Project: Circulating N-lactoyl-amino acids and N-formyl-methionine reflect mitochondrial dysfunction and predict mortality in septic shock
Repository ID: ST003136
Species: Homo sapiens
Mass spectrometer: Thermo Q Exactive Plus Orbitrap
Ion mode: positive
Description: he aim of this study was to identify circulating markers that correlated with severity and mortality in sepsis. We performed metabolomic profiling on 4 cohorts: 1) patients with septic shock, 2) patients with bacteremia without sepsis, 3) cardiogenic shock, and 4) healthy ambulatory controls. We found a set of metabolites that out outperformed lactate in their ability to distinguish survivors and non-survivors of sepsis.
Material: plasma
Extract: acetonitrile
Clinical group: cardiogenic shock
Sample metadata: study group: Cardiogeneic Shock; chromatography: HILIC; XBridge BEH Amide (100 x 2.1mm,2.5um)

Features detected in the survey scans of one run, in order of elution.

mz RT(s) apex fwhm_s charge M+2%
84.044 216 1.1e6 9 - -
129.066 216 9.4e5 7 1 -
227.175 216 7.7e5 6 - -
129.055 216 3.6e5 12 - -
182.067 216 3.2e5 7 - -
181.038 216 2.8e5 16 - -
158.118 216 2.7e5 8 - -
133.043 216 2.3e5 6 - -
192.105 216 2.3e5 7 - -
83.049 216 2.0e5 13 - -
147.044 216 1.9e5 7 - -
219.076 216 1.8e5 13 - -
192.069 216 1.8e5 11 - -
211.118 216 1.7e5 10 - -
158.081 216 1.6e5 16 - -
339.048 216 1.6e5 20 - -
231.088 216 1.5e5 32 - -
476.192 216 1.1e5 5 - -
231.113 216 1.1e5 8 - -
197.129 216 9.0e4 11 - -
244.093 216 8.1e4 10 - -
169.134 216 7.9e4 8 - -
78.784 216 7.7e4 17 - -
222.076 216 7.6e4 9 - -
105.090 216 6.0e4 17 - -
247.083 216 5.9e4 11 - -
343.005 216 5.5e4 19 - -
147.065 217 6.9e5 12 - -
478.197 217 5.4e5 11 1 -
449.337 217 5.3e5 6 1 -
287.044 217 4.7e5 16 - -
395.047 217 4.5e5 19 - -
111.044 217 2.4e5 13 - -
454.293 217 2.3e5 6 - -
226.107 217 2.2e5 7 - -
167.091 217 2.2e5 10 - -
509.335 217 1.7e5 5 - -
369.129 217 1.6e5 7 - -
225.123 217 1.5e5 5 - -
81.034 217 1.0e5 17 - -
334.092 217 8.2e4 15 - -
271.226 217 7.0e4 13 - -
312.547 217 6.5e4 18 - -
160.076 218 4.1e5 5 - -
150.055 218 2.3e5 6 - -
148.043 218 2.2e5 7 - -
285.135 218 1.9e5 5 - -
383.331 218 9.8e4 8 - -
141.999 218 8.5e4 8 - -
164.092 218 7.3e4 19 - -
113.071 218 6.9e4 28 - -
97.040 218 6.8e4 68 - -
254.103 218 6.6e4 6 - -
171.076 219 1.0e6 5 - -
497.059 219 8.9e5 11 - -
179.040 219 8.7e5 17 - -
83.060 219 8.6e5 6 - -
285.047 219 7.9e5 16 - -
310.176 219 6.6e5 17 - -
101.071 219 6.4e5 6 - -
707.075 219 6.0e5 14 - -
245.104 219 6.0e5 5 - -
219.113 219 5.9e5 5 - -
92.057 219 5.9e5 5 - -
283.050 219 5.3e5 14 - -
553.059 219 3.9e5 14 - -
721.055 219 3.5e5 20 - -
220.097 219 3.5e5 5 - -
649.323 219 3.3e5 12 1 -
495.062 219 3.2e5 12 - -
102.055 219 3.1e5 7 - -
551.061 219 2.9e5 16 - -
555.055 219 2.8e5 14 - -
344.041 219 2.6e5 16 - -
346.097 219 2.5e5 6 - -
556.053 219 2.5e5 7 1 -
159.076 219 2.5e5 7 - -
378.177 219 2.4e5 14 - -
550.062 219 2.3e5 22 - -
658.066 219 2.2e5 6 - -
283.007 219 2.0e5 7 - -
447.051 219 1.7e5 8 - -
124.039 219 1.7e5 16 - -
285.005 219 1.6e5 11 - -
289.041 219 1.6e5 17 - -
872.076 219 1.4e5 10 - -
170.045 219 1.4e5 5 - -
630.421 219 1.4e5 9 1 -
873.074 219 1.4e5 7 1 82
341.044 219 1.3e5 13 - -
88.064 219 1.1e5 18 - -
419.551 219 9.6e4 11 - -
392.050 219 9.4e4 10 - -
311.548 219 9.3e4 13 - -
364.161 219 8.0e4 7 - -
100.039 219 8.0e4 16 - -
449.047 219 7.9e4 12 - -
552.559 219 6.6e4 6 - -
71.037 219 6.0e4 17 - -
95.024 219 5.9e4 14 - -
107.049 219 5.7e4 11 - -
448.050 221 1.4e6 13 - -
499.056 221 1.3e6 12 - -
391.053 221 1.2e6 14 - -
393.050 221 1.1e6 16 - -
342.044 221 1.1e6 16 - -
177.043 221 9.7e5 16 - -
501.053 221 9.0e5 11 - -
158.154 221 8.8e5 5 - -
442.059 221 7.0e5 13 - -
127.050 221 6.6e5 7 - -
552.059 221 6.4e5 13 - -
292.158 221 5.2e5 8 1 -
503.050 221 4.5e5 12 - -
80.050 221 4.5e5 46 - -
450.047 221 4.5e5 16 - -
114.055 221 4.4e5 12 - -
389.056 221 4.4e5 16 - -
554.057 221 3.9e5 14 - -
304.129 221 3.9e5 5 - -
182.081 221 3.6e5 6 - -
201.077 221 3.5e5 5 - -
593.333 221 2.9e5 5 1 -
79.228 221 2.9e5 13 - -
660.063 221 2.6e5 11 - -
607.059 221 2.5e5 13 - -
76.039 221 2.4e5 8 - -
190.098 221 2.4e5 13 - -
79.006 221 2.2e5 11 - -
79.450 221 2.0e5 8 - -
126.022 221 2.0e5 6 - -
605.062 221 1.9e5 16 - -
397.044 221 1.7e5 14 - -
335.123 221 1.6e5 5 - -
232.044 221 1.6e5 18 - -
319.128 221 1.6e5 7 - -
128.045 221 1.5e5 9 - -
505.048 221 1.4e5 13 - -
79.672 221 1.3e5 13 - -
187.061 221 1.2e5 7 - -
337.051 221 1.2e5 16 - -
452.045 221 1.2e5 13 - -
603.064 221 1.2e5 16 - -
662.061 221 1.2e5 12 - -
316.096 221 1.1e5 8 - -
166.086 221 1.1e5 15 - -
98.060 221 1.1e5 21 - -
142.061 221 9.7e4 29 - -
184.097 221 9.5e4 7 - -
145.061 221 9.3e4 5 - -
664.057 221 9.3e4 6 - -
93.065 221 9.2e4 12 - -
118.050 221 8.8e4 9 - -
168.033 221 8.5e4 10 - -
128.107 221 7.9e4 24 - -
90.055 221 7.9e4 7 - -
364.552 221 7.8e4 11 - -
199.144 221 7.6e4 8 - -
718.022 221 6.9e4 13 - -
284.116 221 6.9e4 30 - -
155.070 221 6.5e4 26 - -
576.566 221 6.2e4 9 - -
71.060 221 6.2e4 17 - -
172.133 221 5.7e4 11 - -
139.087 221 5.5e4 26 - -
319.165 222 1.2e6 8 1 -
144.066 222 5.9e5 16 1 -
114.091 222 5.8e5 42 - -
301.118 222 5.0e5 13 - -
204.087 222 4.2e5 8 - -
160.097 222 3.5e5 7 - -
146.081 222 3.4e5 5 - -
224.091 222 3.0e5 5 - -
190.107 222 2.8e5 5 - -
168.066 222 2.8e5 5 - -
302.123 222 2.7e5 7 - -
257.103 222 2.0e5 4 - -
311.069 222 1.9e5 4 - -
186.076 222 1.9e5 13 - -
172.097 222 1.9e5 5 - -
99.055 222 1.7e5 78 - -
155.045 222 1.5e5 5 - -
138.055 222 1.5e5 7 - -
301.139 222 1.4e5 11 - -
141.066 222 1.3e5 17 - -
294.135 222 1.3e5 5 - -
265.262 222 1.3e5 9 - -
596.250 222 1.3e5 7 - -
113.107 222 1.1e5 7 - -
164.037 222 1.1e5 5 - -
167.107 222 1.1e5 9 - -
135.080 222 8.9e4 13 - -
217.107 222 8.8e4 12 - -
130.159 222 7.2e4 61 - -
228.160 222 6.2e4 11 - -
131.082 222 5.6e4 8 - -
170.117 223 1.3e6 5 - -
330.227 223 7.1e5 9 - -
456.332 223 6.7e5 6 1 -
153.041 223 6.5e5 5 - -
125.071 223 6.4e5 11 - -
182.048 223 5.7e5 4 - -
123.055 223 5.7e5 11 - -
188.128 223 5.3e5 5 - -
271.119 223 4.8e5 4 - -
170.970 223 4.2e5 9 - -
187.071 223 4.2e5 7 - -
142.123 223 2.6e5 7 - -
236.095 223 2.3e5 5 - -
207.113 223 2.3e5 9 - -
433.113 223 2.2e5 4 - -
97.076 223 2.1e5 11 - -
272.185 223 2.0e5 9 - -
500.285 223 1.3e5 6 - -
145.032 223 1.3e5 7 - -
246.124 223 1.1e5 7 - -
190.144 223 1.0e5 11 - -
154.050 223 8.1e4 8 - -
536.133 223 7.9e4 12 - -
156.102 223 7.5e4 11 - -
230.140 223 6.6e4 41 - -
109.101 223 6.0e4 13 - -
97.065 223 5.4e4 20 - -
215.056 224 1.2e6 6 1 -
224.059 224 4.7e5 5 - -
198.087 224 4.4e5 5 - -
183.069 224 3.4e5 8 - -
238.107 224 3.1e5 7 - -
160.060 224 3.1e5 6 - -
113.060 224 2.9e5 6 - -
255.098 224 2.3e5 6 - -
337.175 224 2.1e5 8 - -
230.102 224 2.1e5 20 - -
245.067 224 1.5e5 7 - -
311.179 224 1.2e5 14 - -
224.049 224 1.1e5 7 - -
88.087 224 9.9e4 7 - -
268.038 224 7.2e4 5 - -
361.166 224 5.7e4 6 - -
174.113 225 4.0e5 6 - -
86.060 225 3.0e5 9 - -
288.134 225 1.6e5 5 - -
229.155 225 1.3e5 6 - -
294.145 225 1.3e5 6 - -
101.060 225 6.5e4 17 - -
448.306 226 1.3e6 5 1 -
430.295 226 1.3e6 5 1 -
483.343 226 1.1e6 5 1 -
175.071 226 1.0e6 7 1 -
522.154 226 5.9e5 6 1 -
412.284 226 4.3e5 5 1 -
134.060 226 3.3e5 6 - -
538.149 226 3.2e5 8 1 -
357.075 226 2.8e5 5 - -
258.081 226 2.7e5 6 - -
511.374 226 2.5e5 6 - -
269.190 226 2.2e5 5 - -
394.172 226 1.7e5 7 - -
102.066 226 1.6e5 9 - -
287.200 226 1.5e5 5 - -
303.134 226 1.1e5 11 - -
476.191 226 9.5e4 5 - -
338.207 226 9.5e4 5 - -
594.177 226 8.5e4 9 - -
131.058 226 8.1e4 9 - -
181.043 226 7.5e4 6 - -
133.076 226 7.4e4 12 - -
109.029 226 7.0e4 5 - -
387.326 226 6.7e4 5 - -
140.082 226 6.4e4 12 - -
323.171 228 1.3e6 15 1 -
153.127 228 6.8e5 6 - -
135.117 228 6.7e5 6 - -
347.170 228 6.3e5 5 1 -
269.059 228 5.6e5 7 1 -
311.149 228 5.4e5 5 1 -
85.028 228 5.0e5 12 - -
254.220 228 4.7e5 6 - -
286.140 228 4.3e5 7 - -
407.120 228 4.0e5 12 - -
270.155 228 3.7e5 7 - -
253.128 228 3.7e5 7 - -
107.086 228 3.6e5 6 - -
488.298 228 3.6e5 8 1 -
244.066 228 2.9e5 7 - -
633.255 228 2.7e5 6 - -
454.316 228 2.4e5 6 - -
329.159 228 2.3e5 6 - -
392.228 228 2.2e5 6 - -
285.123 228 1.9e5 9 - -
492.143 228 1.9e5 5 - -
95.086 228 1.5e5 11 - -
252.125 228 1.5e5 7 - -
393.222 228 1.5e5 9 - -
93.070 228 1.4e5 6 - -
223.054 228 1.2e5 7 - -
137.133 228 1.0e5 6 - -
241.118 228 9.7e4 7 - -
262.960 228 9.6e4 6 - -
616.406 228 9.4e4 6 - -
358.143 228 9.2e4 12 - -
285.084 228 9.0e4 12 - -
210.076 228 7.3e4 5 - -
105.070 228 6.6e4 7 - -
603.183 228 6.4e4 5 - -
491.166 228 5.5e4 6 - -
101.107 228 5.4e4 6 - -
185.056 228 5.3e4 12 - -
299.139 229 7.2e5 12 1 -
180.102 229 5.7e5 7 1 -
189.069 229 5.6e5 7 - -
450.176 229 3.2e5 7 - -
337.142 229 3.2e5 8 1 -
82.065 229 3.1e5 7 - -
369.152 229 2.9e5 7 - -
371.138 229 2.0e5 8 - -
256.224 229 1.9e5 6 - -
145.050 229 1.6e5 6 - -
555.309 229 1.6e5 5 - -
399.165 229 1.6e5 6 - -
180.087 229 1.5e5 7 - -
305.149 229 1.3e5 7 - -
203.082 229 1.3e5 10 - -
97.028 229 1.3e5 6 - -
221.092 229 9.9e4 6 - -
275.160 229 9.1e4 5 - -
229.118 229 8.6e4 6 - -
510.280 229 8.1e4 6 - -
335.067 229 8.1e4 13 - -
247.167 229 7.6e4 12 - -
156.077 229 7.6e4 10 - -
149.071 229 7.5e4 11 - -
187.109 229 7.1e4 6 - -
298.186 229 6.8e4 5 - -
257.149 229 6.4e4 5 - -
170.058 229 5.9e4 6 - -
112.896 229 5.8e4 11 - -
111.092 229 5.8e4 39 - -
279.159 229 5.7e4 16 - -
201.051 229 5.3e4 10 - -
122.081 230 1.4e6 8 1 -
146.027 230 1.3e6 7 1 -
162.055 230 9.1e5 5 1 -
287.100 230 8.5e5 11 1 -
274.119 230 8.4e5 5 1 -
112.039 230 8.4e5 5 - -
244.166 230 7.8e5 6 1 -
146.118 230 6.2e5 7 - -
100.112 230 4.0e5 11 - -
212.113 230 3.2e5 6 - -
316.086 230 2.8e5 7 - -
208.094 230 2.8e5 6 - -
118.065 230 2.2e5 8 - -
231.134 230 1.9e5 6 - -
183.113 230 1.6e5 5 - -
408.180 230 1.5e5 7 - -
335.124 230 1.5e5 6 - -
277.209 230 1.3e5 7 - -
264.054 230 1.1e5 6 - -
89.035 230 1.1e5 13 - -
256.139 230 1.1e5 6 - -
328.212 230 9.7e4 23 - -
187.097 230 9.7e4 10 - -
270.135 230 9.3e4 6 - -
138.906 230 8.9e4 10 - -
343.005 230 8.0e4 7 - -
256.821 230 7.9e4 6 - -
100.022 230 7.5e4 6 - -
655.297 230 6.6e4 7 - -
198.051 230 6.4e4 8 - -
345.002 230 6.1e4 6 - -
80.948 231 7.6e5 15 - -
206.118 231 4.0e5 7 1 -
302.196 231 3.9e5 8 1 -
275.110 231 3.6e5 6 - -
298.115 231 3.5e5 5 - -
218.042 231 3.4e5 7 - -
269.088 231 3.3e5 5 - -
82.945 231 2.7e5 15 - -
249.021 231 2.1e5 5 - -
96.922 231 2.0e5 15 - -
321.042 231 1.4e5 4 - -
225.061 231 1.3e5 4 - -
251.075 231 1.3e5 7 - -
152.043 231 1.1e5 5 - -
198.862 231 9.7e4 12 - -
196.865 231 9.6e4 14 - -
222.076 231 9.4e4 7 - -
261.095 231 9.0e4 10 - -
117.114 231 9.0e4 9 - -
207.138 231 7.9e4 12 - -
269.139 231 7.9e4 5 - -
98.919 231 7.3e4 10 - -
140.904 231 6.5e4 9 - -
254.824 231 6.4e4 6 - -
524.369 231 6.0e4 6 - -
718.022 231 5.9e4 6 - -
257.103 232 3.3e5 6 - -
173.129 232 3.1e5 14 - -
291.069 232 2.6e5 6 - -
